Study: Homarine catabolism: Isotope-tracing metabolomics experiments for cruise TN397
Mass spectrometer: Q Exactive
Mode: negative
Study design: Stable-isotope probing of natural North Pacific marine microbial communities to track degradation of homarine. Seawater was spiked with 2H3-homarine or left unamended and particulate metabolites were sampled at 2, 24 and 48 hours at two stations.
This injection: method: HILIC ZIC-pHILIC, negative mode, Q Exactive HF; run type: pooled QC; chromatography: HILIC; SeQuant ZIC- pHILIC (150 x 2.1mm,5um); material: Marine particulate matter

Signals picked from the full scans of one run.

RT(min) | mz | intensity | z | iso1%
11.30 | 137.0347 | 1.1e5 | - | -
11.30 | 145.0688 | 9.1e4 | - | -
11.30 | 166.0615 | 7.1e4 | - | -
11.30 | 237.0613 | 6.7e4 | - | -
11.30 | 210.0782 | 6.4e4 | - | -
11.30 | 215.0094 | 5.6e4 | - | -
11.30 | 146.0750 | 4.0e4 | - | -
11.31 | 120.0556 | 4.3e5 | - | -
11.31 | 124.0505 | 2.6e5 | - | -
11.31 | 331.1147 | 1.9e5 | - | -
11.31 | 61.0360 | 9.1e4 | - | -
11.31 | 84.0272 | 7.3e4 | - | -
11.31 | 104.0242 | 7.2e4 | - | -
11.31 | 203.0932 | 6.0e4 | - | -
11.31 | 176.0569 | 5.9e4 | - | -
11.31 | 200.0936 | 4.9e4 | - | -
11.31 | 150.0299 | 4.8e4 | - | -
11.33 | 195.0504 | 2.0e5 | - | -
11.34 | 129.0547 | 7.7e4 | - | -
11.34 | 185.0411 | 5.1e4 | - | -
11.36 | 61.0005 | 5.0e5 | - | -
11.36 | 88.0392 | 3.2e5 | - | -
11.36 | 127.0502 | 1.8e5 | - | -
11.36 | 146.0351 | 8.5e4 | - | -
11.36 | 137.0459 | 6.7e4 | - | -
11.36 | 168.0144 | 4.4e4 | - | -
11.36 | 167.0430 | 4.2e4 | - | -
11.36 | 179.0565 | 4.1e4 | - | -
11.37 | 131.0452 | 2.7e5 | - | -
11.37 | 173.0449 | 2.6e5 | - | -
11.37 | 163.0427 | 4.1e4 | - | -
11.39 | 100.9844 | 1.2e5 | - | -
11.39 | 113.0345 | 1.1e5 | - | -
11.39 | 156.0559 | 4.8e4 | - | -
11.40 | 162.0776 | 5.9e4 | - | -
11.40 | 116.0342 | 4.2e4 | - | -
11.43 | 61.0048 | 6.6e4 | - | -
11.45 | 115.0389 | 2.5e5 | - | -
11.45 | 219.0508 | 7.4e4 | - | -
11.46 | 243.0986 | 1.4e5 | - | -
11.49 | 91.0209 | 2.1e5 | - | -
11.51 | 61.0270 | 8.4e4 | - | -
11.51 | 134.9809 | 5.3e4 | - | -
11.51 | 157.0113 | 4.8e4 | - | -
11.51 | 156.0558 | 4.2e4 | - | -
11.53 | 132.9833 | 1.8e5 | - | -
11.53 | 177.0774 | 1.2e5 | - | -
11.53 | 158.0463 | 5.6e4 | - | -
11.53 | 201.0777 | 5.1e4 | - | -
11.53 | 143.0343 | 4.5e4 | - | -
11.56 | 71.0126 | 3.5e5 | - | -
11.56 | 111.0553 | 2.5e5 | - | -
11.56 | 292.0722 | 9.4e4 | - | -
11.56 | 140.0455 | 7.7e4 | - | -
11.56 | 211.9119 | 5.9e4 | - | -
11.56 | 94.0035 | 5.8e4 | - | -
11.56 | 133.9841 | 4.8e4 | - | -
11.56 | 248.7659 | 4.4e4 | - | -
11.56 | 225.0889 | 4.3e4 | - | -
11.57 | 131.0354 | 3.5e5 | - | -
11.57 | 110.0349 | 3.1e5 | - | -
11.57 | 161.0449 | 1.6e5 | - | -
11.57 | 256.0954 | 1.3e5 | - | -
11.57 | 197.0215 | 1.2e5 | - | -
11.57 | 110.0429 | 7.7e4 | - | -
11.57 | 73.0157 | 6.3e4 | - | -
11.57 | 242.0799 | 6.3e4 | - | -
11.57 | 174.0665 | 5.8e4 | - | -
11.57 | 112.0393 | 5.7e4 | - | -
11.57 | 99.0439 | 4.8e4 | - | -
11.57 | 228.0696 | 4.2e4 | - | -
11.57 | 85.0395 | 4.0e4 | - | -
11.59 | 171.0056 | 4.1e5 | - | -
11.59 | 94.0400 | 4.2e4 | - | -
11.60 | 318.0959 | 4.4e5 | - | -
11.60 | 78.9579 | 7.8e4 | - | -
11.60 | 278.0005 | 7.0e4 | - | -
11.60 | 144.0142 | 5.0e4 | - | -
11.62 | 104.0342 | 4.6e5 | - | -
11.62 | 61.1154 | 2.4e5 | - | -
11.62 | 135.9699 | 5.5e4 | - | -
11.63 | 80.0106 | 5.4e4 | - | -
11.63 | 113.0233 | 4.5e4 | - | -
11.68 | 209.9337 | 1.6e5 | - | -
11.68 | 112.9981 | 1.5e5 | - | -
11.68 | 211.9306 | 4.6e4 | - | -
11.69 | 232.9244 | 4.4e5 | - | -
11.69 | 173.9568 | 3.9e5 | 1 | 17
11.69 | 286.9120 | 3.0e5 | - | -
11.69 | 174.9540 | 2.7e5 | - | -
11.69 | 310.9023 | 2.4e5 | - | -
11.69 | 194.9053 | 2.1e5 | - | -
11.69 | 292.8917 | 1.4e5 | - | -
11.69 | 346.0558 | 1.4e5 | - | -
11.69 | 235.9533 | 1.1e5 | - | -
11.69 | 155.9460 | 1.1e5 | - | -
11.69 | 141.0005 | 1.0e5 | - | -
11.69 | 156.9431 | 8.6e4 | - | -
11.69 | 212.9369 | 7.8e4 | - | -
11.69 | 78.9656 | 7.8e4 | - | -
11.69 | 287.9117 | 5.8e4 | - | -
11.69 | 311.9016 | 4.9e4 | - | -
11.71 | 134.9595 | 2.2e5 | - | -
11.71 | 130.9562 | 1.3e5 | - | -
11.71 | 164.0709 | 5.0e4 | - | -
11.72 | 188.0558 | 2.4e5 | - | -
11.72 | 288.9089 | 1.2e5 | - | -
11.72 | 170.9961 | 6.5e4 | - | -
11.72 | 233.9241 | 6.4e4 | - | -
11.72 | 150.9372 | 4.5e4 | - | -
11.74 | 147.0290 | 1.4e5 | - | -
11.74 | 77.9684 | 1.0e5 | - | -
11.74 | 94.9306 | 9.6e4 | - | -
11.74 | 152.9702 | 8.2e4 | - | -
11.74 | 132.9533 | 5.5e4 | - | -
11.74 | 397.9887 | 4.5e4 | - | -
11.74 | 156.0558 | 4.3e4 | - | -
11.75 | 91.0389 | 4.8e4 | - | -
11.77 | 63.9994 | 1.0e5 | - | -
11.77 | 237.1242 | 1.0e5 | - | -
11.77 | 136.9571 | 4.9e4 | - | -
11.77 | 99.9690 | 4.4e4 | - | -
11.78 | 116.9274 | 2.3e5 | - | -
11.78 | 157.0113 | 7.4e4 | - | -
11.78 | 164.0821 | 5.5e4 | - | -
11.78 | 185.0824 | 5.3e4 | - | -
11.78 | 94.9964 | 4.2e4 | - | -
11.80 | 214.0798 | 8.3e4 | - | -
11.81 | 211.0373 | 3.6e5 | - | -
11.81 | 154.0613 | 4.1e4 | - | -
11.86 | 320.0110 | 2.7e5 | - | -
11.86 | 129.0183 | 7.5e4 | - | -
11.88 | 73.0157 | 6.3e4 | - | -
11.89 | 168.0270 | 1.9e5 | - | -
11.89 | 181.0135 | 1.6e5 | - | -
11.89 | 132.9931 | 5.4e4 | - | -
11.91 | 315.0687 | 1.7e5 | - | -
11.91 | 202.0029 | 9.5e4 | - | -
11.91 | 98.0347 | 7.0e4 | - | -
11.91 | 161.0824 | 6.2e4 | - | -
11.92 | 186.0252 | 3.2e5 | - | -
11.92 | 189.0776 | 1.3e5 | - | -
11.92 | 117.0910 | 5.4e4 | - | -
11.92 | 147.0420 | 5.3e4 | - | -
11.92 | 158.0714 | 4.5e4 | - | -
11.94 | 194.9964 | 1.5e5 | - | -
11.94 | 188.0227 | 7.7e4 | - | -
11.94 | 147.0513 | 6.4e4 | - | -
11.94 | 95.0278 | 4.5e4 | - | -
11.94 | 237.0890 | 4.4e4 | - | -
11.95 | 133.0509 | 3.9e5 | - | -
11.95 | 122.0348 | 3.7e5 | - | -
11.95 | 78.9176 | 3.5e5 | - | -
11.95 | 171.0668 | 2.4e5 | - | -
11.95 | 175.0617 | 2.1e5 | - | -
11.95 | 90.0086 | 2.1e5 | - | -
11.95 | 108.0385 | 1.1e5 | - | -
11.95 | 135.0553 | 9.5e4 | - | -
11.95 | 178.0615 | 8.3e4 | - | -
11.95 | 164.0456 | 7.6e4 | - | -
11.95 | 200.0936 | 6.2e4 | - | -
11.95 | 137.0458 | 6.0e4 | - | -
11.95 | 191.0929 | 5.6e4 | - | -
11.95 | 226.8978 | 5.4e4 | - | -
11.95 | 174.0778 | 5.4e4 | - | -
11.95 | 201.0777 | 5.0e4 | - | -
11.95 | 143.0344 | 4.0e4 | - | -
11.97 | 160.0508 | 9.7e4 | - | -
11.97 | 315.0807 | 6.6e4 | - | -
11.97 | 162.0777 | 5.5e4 | - | -
12.00 | 217.0826 | 1.1e5 | - | -
12.00 | 319.0597 | 7.9e4 | - | -
12.01 | 171.1382 | 5.6e4 | - | -
12.03 | 215.0093 | 5.8e4 | - | -
12.04 | 61.0019 | 2.2e5 | - | -
12.04 | 61.0270 | 1.2e5 | - | -
12.04 | 272.0542 | 7.9e4 | - | -
12.07 | 61.0359 | 1.5e5 | - | -
12.07 | 283.2644 | 1.1e5 | - | -
12.07 | 116.0342 | 4.8e4 | - | -
12.09 | 232.9244 | 8.9e4 | - | -
12.09 | 213.0735 | 8.3e4 | - | -
12.10 | 94.0035 | 5.6e4 | - | -
12.10 | 339.0246 | 4.5e4 | - | -
12.12 | 205.1593 | 6.9e4 | - | -
12.12 | 209.9336 | 4.6e4 | - | -
12.12 | 99.9690 | 4.0e4 | - | -
12.13 | 215.0738 | 1.2e5 | - | -
12.13 | 159.0293 | 6.2e4 | - | -
12.15 | 341.1089 | 4.1e5 | 1 | 19
12.15 | 377.0857 | 8.9e4 | - | -
12.15 | 214.0803 | 8.2e4 | - | -
12.15 | 68.0242 | 4.1e4 | - | -
12.16 | 135.9699 | 5.2e4 | - | -
12.18 | 122.0349 | 4.7e5 | - | -
12.18 | 133.0509 | 4.3e5 | - | -
12.18 | 118.0399 | 3.5e5 | - | -
12.18 | 108.0192 | 3.0e5 | - | -
12.18 | 84.0191 | 2.9e5 | - | -
12.18 | 96.9589 | 2.1e5 | - | -
